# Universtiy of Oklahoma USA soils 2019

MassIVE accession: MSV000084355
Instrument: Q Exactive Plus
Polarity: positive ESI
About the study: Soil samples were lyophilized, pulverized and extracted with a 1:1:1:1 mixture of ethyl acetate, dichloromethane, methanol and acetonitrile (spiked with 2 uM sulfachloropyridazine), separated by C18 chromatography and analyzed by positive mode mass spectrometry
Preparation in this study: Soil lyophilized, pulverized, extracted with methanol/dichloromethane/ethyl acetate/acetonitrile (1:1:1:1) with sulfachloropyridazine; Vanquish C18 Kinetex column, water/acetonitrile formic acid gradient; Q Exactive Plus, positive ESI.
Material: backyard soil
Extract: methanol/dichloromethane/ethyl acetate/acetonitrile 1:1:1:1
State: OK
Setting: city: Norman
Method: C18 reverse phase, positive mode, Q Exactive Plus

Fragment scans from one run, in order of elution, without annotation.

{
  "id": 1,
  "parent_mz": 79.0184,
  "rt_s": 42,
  "mz_array": [56.9655,58.5053,61.0290,63.9984,67.5105,71.4346,76.5157,79.0218],
  "intensity_array": [1.00,0.08,0.44,0.07,0.14,0.02,0.08,0.08]
}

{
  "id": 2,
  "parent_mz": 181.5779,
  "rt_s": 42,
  "mz_array": [56.9655,98.9756,99.9789,116.9859,117.9893,134.9963,140.0017,153.0068,158.0122,176.9804],
  "intensity_array": [0.13,0.97,0.02,1.00,0.02,0.71,0.06,0.05,0.09,0.05]
}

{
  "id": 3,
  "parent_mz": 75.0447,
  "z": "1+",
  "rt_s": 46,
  "mz_array": [54.2832,54.3957,56.9654,57.0454,57.0535,58.0295,71.1852,75.0446],
  "intensity_array": [0.03,0.03,0.26,0.09,0.07,0.38,0.03,1.00]
}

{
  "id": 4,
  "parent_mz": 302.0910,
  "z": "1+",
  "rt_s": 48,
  "mz_array": [84.9601,102.9706,116.9862,173.0122,186.9356,191.0226,209.0319,255.9328,278.8997],
  "intensity_array": [1.00,0.17,0.03,0.10,0.03,0.45,0.06,0.02,0.06]
}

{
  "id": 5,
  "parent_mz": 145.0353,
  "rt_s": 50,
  "mz_array": [56.9655,60.9871,78.9976,84.9602,97.0080,104.0088,121.9663,122.0193,135.0079,145.0350],
  "intensity_array": [0.53,0.03,0.06,0.12,0.13,0.03,0.03,1.00,0.02,0.03]
}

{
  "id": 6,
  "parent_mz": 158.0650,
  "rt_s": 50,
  "mz_array": [56.9655,61.0291,97.0079,98.9756,106.9922,116.9860,125.0025,134.9964,140.0018,153.0069],
  "intensity_array": [0.12,0.02,0.03,1.00,0.03,1.00,0.04,0.63,0.05,0.05]
}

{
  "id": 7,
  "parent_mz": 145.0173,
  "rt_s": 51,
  "mz_array": [56.9655,60.9871,78.9975,84.9601,97.0079,104.0089,116.9974,121.9662,122.0193,135.0077],
  "intensity_array": [0.46,0.03,0.06,0.11,0.12,0.03,0.02,0.03,1.00,0.02]
}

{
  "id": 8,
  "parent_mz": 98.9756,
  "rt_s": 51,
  "mz_array": [56.9655,71.9524,72.9376,77.9993,87.0045,88.0046,90.9481,96.0095,97.0099,98.9756],
  "intensity_array": [1.00,0.12,0.11,0.06,0.54,0.15,0.06,0.07,0.08,0.33]
}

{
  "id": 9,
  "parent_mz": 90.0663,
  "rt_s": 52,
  "mz_array": [56.9655,61.0291,62.0324,79.0184],
  "intensity_array": [0.25,0.99,1.00,0.04]
}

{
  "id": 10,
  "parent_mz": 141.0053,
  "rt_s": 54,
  "mz_array": [56.9654,75.1002,98.9756,99.9790,116.9723,116.9860,117.9893,119.0190,134.9965,135.9999],
  "intensity_array": [0.53,0.28,0.74,0.62,0.16,1.00,0.84,0.42,0.84,0.73]
}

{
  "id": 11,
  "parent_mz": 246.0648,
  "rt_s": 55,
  "mz_array": [98.9757,116.9859,134.9966,174.9850,175.9850,176.0463,187.0279,199.9864,205.0390,228.0189],
  "intensity_array": [1.00,0.72,0.41,0.19,0.16,0.11,0.07,0.15,0.40,0.12]
}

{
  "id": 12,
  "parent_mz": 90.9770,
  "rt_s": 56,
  "mz_array": [56.9655,61.0292,62.0324,63.0333,70.0132,77.0134,79.0184,88.0237],
  "intensity_array": [1.00,0.04,0.05,0.44,0.03,0.02,0.13,0.07]
}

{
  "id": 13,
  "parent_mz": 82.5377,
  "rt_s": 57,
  "mz_array": [56.0502,56.9655,58.9615,62.0244,71.0297,80.0349],
  "intensity_array": [0.04,0.23,0.03,0.08,1.00,0.21]
}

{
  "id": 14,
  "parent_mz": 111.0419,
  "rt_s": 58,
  "mz_array": [56.0645,56.9655,70.9883,77.0135,79.0181,83.0610,87.0045,88.0046,97.0099,106.0149],
  "intensity_array": [0.03,0.23,0.05,0.12,0.04,0.03,0.07,1.00,0.54,0.04]
}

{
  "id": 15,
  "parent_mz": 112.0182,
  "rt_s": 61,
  "mz_array": [56.9655,68.0080,70.9424,77.0134,86.0184,88.0047,88.9528,89.0024,98.0076,98.9755],
  "intensity_array": [0.25,0.07,0.24,0.22,0.08,0.07,0.08,1.00,0.57,0.07]
}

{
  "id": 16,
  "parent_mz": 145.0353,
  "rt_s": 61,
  "mz_array": [56.9655,60.9871,78.9975,84.9601,97.0079,104.0089,121.9661,122.0193,135.0076,145.0351],
  "intensity_array": [0.27,0.04,0.06,0.12,0.14,0.03,0.03,1.00,0.03,0.03]
}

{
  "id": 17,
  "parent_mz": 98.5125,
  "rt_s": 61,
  "mz_array": [56.9655,72.9376,77.9992,87.0044,90.9481,96.0097],
  "intensity_array": [1.00,0.03,0.04,0.28,0.03,0.03]
}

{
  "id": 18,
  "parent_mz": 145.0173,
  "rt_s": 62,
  "mz_array": [56.9655,60.9871,78.9975,84.9601,97.0079,102.9706,104.0089,121.9661,122.0193],
  "intensity_array": [0.25,0.03,0.06,0.13,0.12,0.02,0.04,0.03,1.00]
}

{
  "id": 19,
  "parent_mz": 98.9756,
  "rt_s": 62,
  "mz_array": [56.9655,71.9524,72.9376,77.9993,87.0044,88.0047,90.9481,96.0097,97.0098,98.9757],
  "intensity_array": [1.00,0.09,0.11,0.10,0.69,0.15,0.09,0.11,0.10,0.29]
}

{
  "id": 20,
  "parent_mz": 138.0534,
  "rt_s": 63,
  "mz_array": [55.9351,56.9657,61.0291,98.9757,110.0602,114.9711,116.9860,128.9508,134.9965,138.0548],
  "intensity_array": [0.18,0.29,0.14,1.00,0.07,0.21,0.94,0.16,0.73,0.42]
}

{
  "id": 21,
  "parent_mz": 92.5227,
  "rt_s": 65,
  "mz_array": [56.9656,60.9583,63.0333,64.0367,81.0147,90.0199],
  "intensity_array": [0.05,1.00,0.08,0.08,0.12,0.08]
}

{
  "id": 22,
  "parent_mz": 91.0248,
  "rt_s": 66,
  "mz_array": [56.9655,62.0324,63.0333,70.0131,77.0133,79.0185,88.0236],
  "intensity_array": [1.00,0.02,0.21,0.05,0.03,0.12,0.08]
}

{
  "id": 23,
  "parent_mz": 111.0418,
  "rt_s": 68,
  "mz_array": [56.9655,67.0232,68.0081,77.0133,78.9991,79.0186,86.0186,88.0046,97.0098],
  "intensity_array": [0.31,0.03,0.06,0.14,0.04,0.06,0.05,1.00,0.73]
}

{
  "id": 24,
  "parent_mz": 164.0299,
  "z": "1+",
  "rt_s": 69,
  "mz_array": [56.9655,84.9602,97.0078,100.0246,118.0351,140.9819,141.0136,141.0250,146.0191,164.0296],
  "intensity_array": [0.10,0.20,0.05,0.33,0.13,0.10,0.18,0.39,0.51,1.00]
}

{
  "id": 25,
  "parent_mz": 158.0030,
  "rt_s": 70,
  "mz_array": [56.9655,78.9975,97.0079,98.9756,106.9922,116.9860,125.0025,134.9964,140.0017,153.0070],
  "intensity_array": [0.14,0.05,0.13,0.93,0.11,1.00,0.18,0.74,0.04,0.06]
}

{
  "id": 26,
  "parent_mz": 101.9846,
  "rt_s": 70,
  "mz_array": [56.9655,61.0291,70.0131,79.0184,88.0235],
  "intensity_array": [1.00,0.05,0.13,0.51,0.23]
}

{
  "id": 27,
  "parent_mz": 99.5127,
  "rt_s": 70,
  "mz_array": [56.9654,58.0294,58.9613,68.0080,77.0133,88.0045],
  "intensity_array": [1.00,0.06,0.07,0.06,0.28,0.23]
}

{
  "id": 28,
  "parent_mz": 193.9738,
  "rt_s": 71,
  "mz_array": [58.0658,84.9601,107.0493,124.0149,135.0440,152.0459,164.0296],
  "intensity_array": [0.24,0.05,0.18,0.25,1.00,0.13,0.05]
}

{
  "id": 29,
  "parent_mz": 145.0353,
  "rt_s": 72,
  "mz_array": [56.9655,60.9871,78.9975,84.9601,97.0079,104.0088,122.0193,145.0352],
  "intensity_array": [0.14,0.04,0.06,0.11,0.13,0.03,1.00,0.04]
}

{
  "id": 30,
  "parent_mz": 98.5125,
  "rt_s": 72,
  "mz_array": [56.9655,72.9376,77.9992,87.0044,90.9479,96.0097],
  "intensity_array": [1.00,0.03,0.03,0.24,0.02,0.03]
}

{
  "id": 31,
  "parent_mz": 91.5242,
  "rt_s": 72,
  "mz_array": [50.9818,56.9655,58.9614,61.0291,62.0324,63.0333,68.0082,68.0122,77.0133,79.0184],
  "intensity_array": [0.03,0.95,0.13,0.14,0.13,1.00,0.05,0.04,0.12,0.03]
}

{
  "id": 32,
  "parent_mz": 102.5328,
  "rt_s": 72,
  "mz_array": [56.9655,61.0291,70.0131,79.0184,88.0236],
  "intensity_array": [1.00,0.03,0.10,0.41,0.20]
}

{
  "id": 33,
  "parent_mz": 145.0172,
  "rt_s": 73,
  "mz_array": [56.9655,60.9871,78.9975,84.9601,97.0079,102.9706,104.0089,116.9973,122.0193,135.0075],
  "intensity_array": [0.13,0.04,0.06,0.11,0.13,0.02,0.03,0.02,1.00,0.02]
}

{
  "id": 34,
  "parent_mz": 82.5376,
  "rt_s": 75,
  "mz_array": [56.0502,56.9655,58.9616,62.0244,71.0296,80.0349],
  "intensity_array": [0.02,0.23,0.04,0.06,1.00,0.16]
}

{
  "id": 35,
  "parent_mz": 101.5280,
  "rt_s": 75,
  "mz_array": [56.9655,61.0290,70.0131,79.0183,88.0235],
  "intensity_array": [1.00,0.04,0.17,0.53,0.20]
}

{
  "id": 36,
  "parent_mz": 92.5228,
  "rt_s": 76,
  "mz_array": [50.9818,56.9655,59.9618,60.9584,63.0334,72.0097,81.0148,90.0199],
  "intensity_array": [0.08,0.04,0.05,1.00,0.04,0.04,0.11,0.10]
}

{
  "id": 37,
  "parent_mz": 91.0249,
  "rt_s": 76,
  "mz_array": [56.9655,63.0333,70.0130,79.0184,88.0234],
  "intensity_array": [1.00,0.08,0.04,0.15,0.07]
}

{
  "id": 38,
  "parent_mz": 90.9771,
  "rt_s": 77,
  "mz_array": [56.9655,63.0333,70.0131,79.0184,88.0235],
  "intensity_array": [1.00,0.10,0.03,0.14,0.06]
}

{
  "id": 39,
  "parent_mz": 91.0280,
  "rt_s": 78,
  "mz_array": [56.9655,63.0333,70.0131,79.0184,88.0236],
  "intensity_array": [1.00,0.07,0.04,0.15,0.06]
}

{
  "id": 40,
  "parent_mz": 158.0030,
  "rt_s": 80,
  "mz_array": [56.9655,78.9975,84.9601,97.0080,98.9757,106.9922,116.9860,125.0026,134.9965,153.0071],
  "intensity_array": [0.15,0.18,0.04,0.48,0.96,0.44,1.00,0.74,0.76,0.07]
}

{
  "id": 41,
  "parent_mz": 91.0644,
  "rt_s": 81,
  "mz_array": [56.9655,63.0333,70.0131,77.0133,79.0184,88.0235],
  "intensity_array": [1.00,0.10,0.04,0.02,0.13,0.06]
}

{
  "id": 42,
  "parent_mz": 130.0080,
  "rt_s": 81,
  "mz_array": [60.9584,60.9870,74.0242,78.9975,84.0448,88.9530,97.0079,102.0135,106.9634,120.0236],
  "intensity_array": [0.03,0.04,0.04,0.20,0.09,0.31,1.00,0.03,0.07,0.25]
}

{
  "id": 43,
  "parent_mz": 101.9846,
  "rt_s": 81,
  "mz_array": [56.9655,70.0131,79.0184,88.0235],
  "intensity_array": [1.00,0.14,0.51,0.24]
}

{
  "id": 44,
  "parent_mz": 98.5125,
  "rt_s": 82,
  "mz_array": [56.9655,72.9377,77.9992,87.0045,96.0095],
  "intensity_array": [1.00,0.02,0.03,0.24,0.02]
}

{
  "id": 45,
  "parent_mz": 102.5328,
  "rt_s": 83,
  "mz_array": [56.9655,70.0131,79.0184,88.0235],
  "intensity_array": [1.00,0.11,0.41,0.20]
}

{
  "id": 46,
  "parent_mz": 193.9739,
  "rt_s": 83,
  "mz_array": [58.0658,107.0493,124.0150,135.0440,152.0460,164.0296],
  "intensity_array": [0.26,0.18,0.15,1.00,0.06,0.02]
}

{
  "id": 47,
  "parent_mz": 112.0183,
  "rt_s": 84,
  "mz_array": [56.9654,68.0080,70.9424,77.0134,79.9972,84.0812,86.0185,88.9527,89.0023,98.0076],
  "intensity_array": [0.32,0.15,0.21,0.42,0.06,0.09,0.19,0.12,1.00,0.60]
}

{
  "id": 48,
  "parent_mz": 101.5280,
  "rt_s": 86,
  "mz_array": [56.9655,61.0290,70.0131,79.0183,88.0235],
  "intensity_array": [1.00,0.02,0.17,0.56,0.19]
}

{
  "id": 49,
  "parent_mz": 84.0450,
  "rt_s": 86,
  "mz_array": [56.0502,60.9584,72.0285,81.0337,84.0449],
  "intensity_array": [0.18,0.09,0.12,0.02,1.00]
}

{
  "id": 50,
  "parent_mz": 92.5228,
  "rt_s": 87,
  "mz_array": [50.9818,56.9654,59.9617,60.9584,72.0095,81.0148,90.0201],
  "intensity_array": [0.09,0.04,0.03,1.00,0.04,0.16,0.07]
}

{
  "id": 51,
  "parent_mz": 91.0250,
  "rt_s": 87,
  "mz_array": [56.9655,63.0334,70.0130,79.0184,88.0236],
  "intensity_array": [1.00,0.04,0.04,0.15,0.09]
}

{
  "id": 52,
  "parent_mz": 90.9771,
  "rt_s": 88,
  "mz_array": [56.9655,63.0334,70.0130,79.0183,88.0235],
  "intensity_array": [1.00,0.04,0.04,0.16,0.07]
}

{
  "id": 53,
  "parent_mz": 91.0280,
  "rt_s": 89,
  "mz_array": [56.9655,63.0333,70.0131,79.0184,88.0236],
  "intensity_array": [1.00,0.04,0.04,0.14,0.07]
}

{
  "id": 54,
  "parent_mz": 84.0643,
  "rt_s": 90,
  "mz_array": [56.0502,60.9583,63.0233,72.0284,81.0336],
  "intensity_array": [1.00,0.26,0.04,0.34,0.08]
}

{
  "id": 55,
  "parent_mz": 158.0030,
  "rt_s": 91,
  "mz_array": [56.9655,78.9975,84.9602,97.0079,98.9757,106.9922,116.9860,125.0026,134.9965,148.0183],
  "intensity_array": [0.08,0.22,0.04,0.66,0.38,0.55,0.44,1.00,0.35,0.03]
}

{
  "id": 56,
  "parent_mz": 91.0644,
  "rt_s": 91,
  "mz_array": [56.9655,63.0333,70.0131,77.0134,79.0184,88.0235],
  "intensity_array": [1.00,0.05,0.03,0.02,0.15,0.06]
}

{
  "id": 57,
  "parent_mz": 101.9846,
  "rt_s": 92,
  "mz_array": [56.9655,70.0131,79.0184,88.0236],
  "intensity_array": [1.00,0.15,0.50,0.26]
}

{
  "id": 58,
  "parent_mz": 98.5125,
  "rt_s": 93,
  "mz_array": [56.9655,72.9377,77.9993,87.0045,96.0097],
  "intensity_array": [1.00,0.02,0.02,0.21,0.02]
}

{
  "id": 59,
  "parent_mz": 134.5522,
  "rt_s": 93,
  "mz_array": [56.9655,84.9602,97.0078,102.9704,104.1405,107.0492,120.9808,125.9862],
  "intensity_array": [0.11,1.00,0.03,0.19,0.03,0.04,0.05,0.03]
}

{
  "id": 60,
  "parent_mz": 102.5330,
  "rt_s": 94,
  "mz_array": [56.9655,70.0131,79.0184,88.0236],
  "intensity_array": [1.00,0.07,0.43,0.22]
}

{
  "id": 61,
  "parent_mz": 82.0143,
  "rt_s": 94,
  "mz_array": [56.9655,71.0296,79.0183,80.0347],
  "intensity_array": [1.00,0.11,0.03,0.03]
}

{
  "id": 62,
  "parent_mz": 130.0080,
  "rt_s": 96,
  "mz_array": [60.9583,60.9871,74.0242,78.9975,84.0449,88.9530,97.0079,106.9634,120.0237,130.0079],
  "intensity_array": [0.03,0.04,0.04,0.20,0.10,0.30,1.00,0.07,0.28,0.04]
}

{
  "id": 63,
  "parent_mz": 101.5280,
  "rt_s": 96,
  "mz_array": [56.9655,70.0131,79.0183,88.0235],
  "intensity_array": [1.00,0.17,0.59,0.20]
}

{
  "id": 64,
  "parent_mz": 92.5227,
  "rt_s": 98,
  "mz_array": [56.9656,59.9617,60.9584,72.0096,81.0148,90.0200],
  "intensity_array": [0.03,0.03,1.00,0.06,0.14,0.07]
}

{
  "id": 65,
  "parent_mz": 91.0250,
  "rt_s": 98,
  "mz_array": [56.9655,63.0333,70.0132,77.0134,79.0184,88.0235],
  "intensity_array": [1.00,0.03,0.04,0.02,0.15,0.07]
}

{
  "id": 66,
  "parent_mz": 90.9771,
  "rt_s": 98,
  "mz_array": [56.9655,70.0131,77.0133,79.0183,88.0235],
  "intensity_array": [1.00,0.05,0.02,0.16,0.07]
}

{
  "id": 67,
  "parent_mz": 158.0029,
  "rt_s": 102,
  "mz_array": [56.9655,78.9975,84.9602,97.0079,98.9756,106.9922,116.9860,125.0025,134.9964,148.0183],
  "intensity_array": [0.05,0.22,0.04,0.66,0.19,0.59,0.22,1.00,0.17,0.03]
}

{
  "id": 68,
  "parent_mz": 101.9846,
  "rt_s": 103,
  "mz_array": [56.9655,70.0131,79.0184,88.0235],
  "intensity_array": [1.00,0.13,0.54,0.25]
}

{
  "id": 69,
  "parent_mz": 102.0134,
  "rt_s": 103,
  "mz_array": [56.9655,70.0131,79.0184,88.0235],
  "intensity_array": [1.00,0.12,0.52,0.24]
}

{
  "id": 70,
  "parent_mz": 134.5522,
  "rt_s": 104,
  "mz_array": [55.0551,56.9655,72.0812,79.0548,84.9601,102.9707,107.0494,120.9808,125.8408],
  "intensity_array": [0.02,0.05,0.03,0.03,1.00,0.13,0.03,0.06,0.02]
}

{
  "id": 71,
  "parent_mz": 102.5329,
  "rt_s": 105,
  "mz_array": [56.9655,70.0132,79.0184,88.0235],
  "intensity_array": [1.00,0.10,0.41,0.22]
}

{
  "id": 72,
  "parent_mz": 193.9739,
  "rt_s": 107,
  "mz_array": [58.0658,107.0494,124.0148,135.0440],
  "intensity_array": [0.26,0.18,0.03,1.00]
}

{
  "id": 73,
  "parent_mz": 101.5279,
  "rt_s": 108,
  "mz_array": [56.9655,70.0131,79.0183,88.0235],
  "intensity_array": [1.00,0.17,0.55,0.18]
}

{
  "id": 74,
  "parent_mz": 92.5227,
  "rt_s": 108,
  "mz_array": [56.9655,59.9617,60.9584,81.0148,90.0201],
  "intensity_array": [0.04,0.04,1.00,0.13,0.11]
}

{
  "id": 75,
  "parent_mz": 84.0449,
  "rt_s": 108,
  "mz_array": [56.0502,60.9583,72.0284,81.0336,84.0448],
  "intensity_array": [0.23,0.11,0.13,0.03,1.00]
}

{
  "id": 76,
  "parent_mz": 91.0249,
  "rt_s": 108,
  "mz_array": [56.9655,70.0132,79.0184,88.0236],
  "intensity_array": [1.00,0.03,0.13,0.06]
}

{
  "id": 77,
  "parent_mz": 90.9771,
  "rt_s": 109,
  "mz_array": [56.9655,70.0132,79.0184,88.0235],
  "intensity_array": [1.00,0.03,0.13,0.05]
}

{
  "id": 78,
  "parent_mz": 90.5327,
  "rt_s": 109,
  "mz_array": [56.9655,61.0291,62.0324,70.0131,79.0184,88.0235],
  "intensity_array": [1.00,0.03,0.04,0.04,0.17,0.09]
}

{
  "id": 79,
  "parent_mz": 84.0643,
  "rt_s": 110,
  "mz_array": [56.0502,60.9583,72.0284,81.0334],
  "intensity_array": [1.00,0.26,0.33,0.03]
}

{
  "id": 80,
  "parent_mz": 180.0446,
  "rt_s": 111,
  "mz_array": [56.9655,84.9600,97.9916,116.0019,156.9743,174.9848],
  "intensity_array": [0.18,0.03,0.05,0.04,0.13,1.00]
}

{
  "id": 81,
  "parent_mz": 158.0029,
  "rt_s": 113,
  "mz_array": [56.9655,78.9975,84.9601,97.0079,98.9757,106.9922,116.9860,125.0026,134.9965,148.0183],
  "intensity_array": [0.04,0.21,0.03,0.63,0.10,0.57,0.11,1.00,0.09,0.03]
}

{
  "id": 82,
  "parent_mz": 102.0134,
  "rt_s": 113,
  "mz_array": [56.9655,70.0131,79.0183,88.0235],
  "intensity_array": [1.00,0.15,0.52,0.21]
}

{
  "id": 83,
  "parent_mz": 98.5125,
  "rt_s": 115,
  "mz_array": [56.9655,72.9377,77.9993,87.0044],
  "intensity_array": [1.00,0.02,0.03,0.18]
}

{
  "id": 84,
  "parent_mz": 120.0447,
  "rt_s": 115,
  "mz_array": [56.9655,60.9585,60.9871,78.9977,97.0079,102.0135,102.0915,120.0446],
  "intensity_array": [0.09,0.06,0.06,0.28,1.00,0.07,0.63,0.20]
}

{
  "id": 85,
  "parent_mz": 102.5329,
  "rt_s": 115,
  "mz_array": [56.9655,70.0131,79.0184,88.0236],
  "intensity_array": [1.00,0.12,0.43,0.24]
}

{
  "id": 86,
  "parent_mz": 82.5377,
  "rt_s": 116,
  "mz_array": [56.0502,56.9655,58.9615,62.0245,71.0297,80.0349],
  "intensity_array": [0.03,0.26,0.03,0.08,1.00,0.21]
}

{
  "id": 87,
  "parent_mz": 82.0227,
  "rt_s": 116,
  "mz_array": [56.9655,71.0296,79.0184],
  "intensity_array": [1.00,0.12,0.03]
}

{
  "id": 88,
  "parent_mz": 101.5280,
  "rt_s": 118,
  "mz_array": [56.9655,70.0131,79.0183,88.0235],
  "intensity_array": [1.00,0.17,0.57,0.19]
}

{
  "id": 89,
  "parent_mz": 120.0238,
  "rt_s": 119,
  "mz_array": [56.9653,58.0658,59.0735,60.9871,74.0606,78.9976,97.0079,102.0917,110.0613,120.0237],
  "intensity_array": [0.05,0.03,0.03,0.08,0.03,0.21,0.83,0.44,0.04,1.00]
}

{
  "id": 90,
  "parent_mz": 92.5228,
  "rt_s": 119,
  "mz_array": [56.9655,59.9617,60.9583,72.0095,81.0147,90.0198],
  "intensity_array": [0.04,0.04,1.00,0.04,0.17,0.09]
}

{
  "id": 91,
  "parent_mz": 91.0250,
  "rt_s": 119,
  "mz_array": [56.9655,70.0132,79.0183,88.0235],
  "intensity_array": [1.00,0.06,0.18,0.08]
}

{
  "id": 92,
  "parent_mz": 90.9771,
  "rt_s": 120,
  "mz_array": [56.9655,70.0132,79.0184,88.0236],
  "intensity_array": [1.00,0.04,0.15,0.08]
}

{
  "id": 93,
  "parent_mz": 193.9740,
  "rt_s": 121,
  "mz_array": [58.0658,107.0494,135.0440],
  "intensity_array": [0.27,0.20,1.00]
}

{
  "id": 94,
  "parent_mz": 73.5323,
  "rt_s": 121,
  "mz_array": [52.9533,56.0502,57.0341,61.5446,70.9337,71.0296],
  "intensity_array": [0.05,1.00,0.38,0.05,0.04,0.91]
}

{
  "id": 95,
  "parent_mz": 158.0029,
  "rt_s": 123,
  "mz_array": [56.9655,78.9975,84.9601,97.0079,98.9756,106.9922,116.9860,125.0025,134.9964,148.0182],
  "intensity_array": [0.04,0.23,0.03,0.65,0.06,0.55,0.07,1.00,0.05,0.03]
}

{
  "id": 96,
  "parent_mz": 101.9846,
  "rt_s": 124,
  "mz_array": [56.9655,70.0131,79.0184,88.0235],
  "intensity_array": [1.00,0.14,0.50,0.25]
}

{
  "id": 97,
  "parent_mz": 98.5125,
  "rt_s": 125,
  "mz_array": [56.9655,72.9376,77.9992,87.0044],
  "intensity_array": [1.00,0.02,0.02,0.18]
}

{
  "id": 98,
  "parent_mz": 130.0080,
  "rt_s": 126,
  "mz_array": [60.9583,60.9871,74.0241,78.9975,84.0448,88.9529,97.0079,106.9633,120.0236,130.0087],
  "intensity_array": [0.03,0.03,0.04,0.18,0.09,0.27,1.00,0.05,0.25,0.03]
}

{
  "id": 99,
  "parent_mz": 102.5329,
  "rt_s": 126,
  "mz_array": [56.9655,70.0132,79.0184,88.0236],
  "intensity_array": [1.00,0.13,0.44,0.21]
}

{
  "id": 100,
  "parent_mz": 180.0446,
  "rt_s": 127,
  "mz_array": [56.9655,84.9601,97.9916,116.0020,156.9742,174.9848],
  "intensity_array": [0.29,0.02,0.08,0.05,0.13,1.00]
}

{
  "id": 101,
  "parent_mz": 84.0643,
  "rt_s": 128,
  "mz_array": [56.0502,60.9584,72.0284,81.0336],
  "intensity_array": [1.00,0.25,0.21,0.05]
}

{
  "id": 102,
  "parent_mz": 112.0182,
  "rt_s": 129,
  "mz_array": [56.9655,61.0404,68.0082,70.9422,77.0133,84.0814,86.0184,89.0023,98.0076,107.0127],
  "intensity_array": [0.47,0.13,0.21,0.21,0.75,0.09,0.23,1.00,0.79,0.10]
}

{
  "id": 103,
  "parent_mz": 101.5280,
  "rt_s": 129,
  "mz_array": [56.9655,70.0131,79.0183,88.0235],
  "intensity_array": [1.00,0.17,0.55,0.19]
}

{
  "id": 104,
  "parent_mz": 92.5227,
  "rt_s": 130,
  "mz_array": [59.9616,60.9583,72.0094,81.0148,90.0200],
  "intensity_array": [0.02,1.00,0.02,0.18,0.11]
}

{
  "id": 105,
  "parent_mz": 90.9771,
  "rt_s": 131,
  "mz_array": [56.9655,70.0131,79.0184,88.0235],
  "intensity_array": [1.00,0.03,0.14,0.07]
}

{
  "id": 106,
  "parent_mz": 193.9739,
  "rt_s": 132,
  "mz_array": [58.0658,107.0493,135.0440],
  "intensity_array": [0.24,0.17,1.00]
}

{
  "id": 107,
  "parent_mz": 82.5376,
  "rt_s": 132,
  "mz_array": [56.0502,56.9655,58.9615,62.0244,68.0122,71.0296,80.0349],
  "intensity_array": [0.04,0.30,0.05,0.08,0.02,1.00,0.22]
}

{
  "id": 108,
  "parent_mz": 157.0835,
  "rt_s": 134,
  "mz_array": [53.9398,56.9655,74.9382,92.9486,97.9917,115.9642,116.0020,126.9557,133.9739,157.0848],
  "intensity_array": [0.06,1.00,0.13,0.05,0.19,0.23,0.10,0.04,0.06,0.07]
}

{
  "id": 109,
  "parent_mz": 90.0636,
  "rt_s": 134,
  "mz_array": [56.9655,61.0291,62.0324,70.0132,72.0813,79.0183,88.0235],
  "intensity_array": [1.00,0.05,0.06,0.05,0.04,0.17,0.10]
}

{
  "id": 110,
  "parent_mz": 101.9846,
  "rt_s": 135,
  "mz_array": [56.9655,70.0131,79.0184,88.0235],
  "intensity_array": [1.00,0.13,0.50,0.22]
}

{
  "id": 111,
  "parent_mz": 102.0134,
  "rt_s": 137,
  "mz_array": [56.9655,70.0132,79.0184,88.0235],
  "intensity_array": [1.00,0.14,0.49,0.24]
}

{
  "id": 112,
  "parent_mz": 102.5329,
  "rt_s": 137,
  "mz_array": [56.9655,70.0131,79.0183,88.0235],
  "intensity_array": [1.00,0.09,0.45,0.23]
}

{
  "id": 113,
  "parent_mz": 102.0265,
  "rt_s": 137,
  "mz_array": [56.9655,70.0132,79.0184,88.0235],
  "intensity_array": [1.00,0.15,0.52,0.23]
}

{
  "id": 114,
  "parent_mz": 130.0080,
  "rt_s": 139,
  "mz_array": [60.9871,74.0243,78.9975,84.0449,88.9530,97.0079,102.0132,106.9634,120.0237,130.0092],
  "intensity_array": [0.04,0.05,0.20,0.10,0.28,1.00,0.03,0.05,0.27,0.04]
}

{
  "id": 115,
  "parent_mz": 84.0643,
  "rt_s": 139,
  "mz_array": [56.0502,60.9584,69.0578,72.0284],
  "intensity_array": [1.00,0.17,0.03,0.20]
}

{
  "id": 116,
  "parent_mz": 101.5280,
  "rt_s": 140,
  "mz_array": [56.9655,70.0131,79.0183,88.0235],
  "intensity_array": [1.00,0.17,0.56,0.17]
}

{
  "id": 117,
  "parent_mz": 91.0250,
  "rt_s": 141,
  "mz_array": [56.9655,79.0184,88.0236],
  "intensity_array": [1.00,0.14,0.06]
}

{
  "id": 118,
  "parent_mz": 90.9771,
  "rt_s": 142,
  "mz_array": [56.9655,70.0132,79.0184,88.0235],
  "intensity_array": [1.00,0.02,0.16,0.05]
}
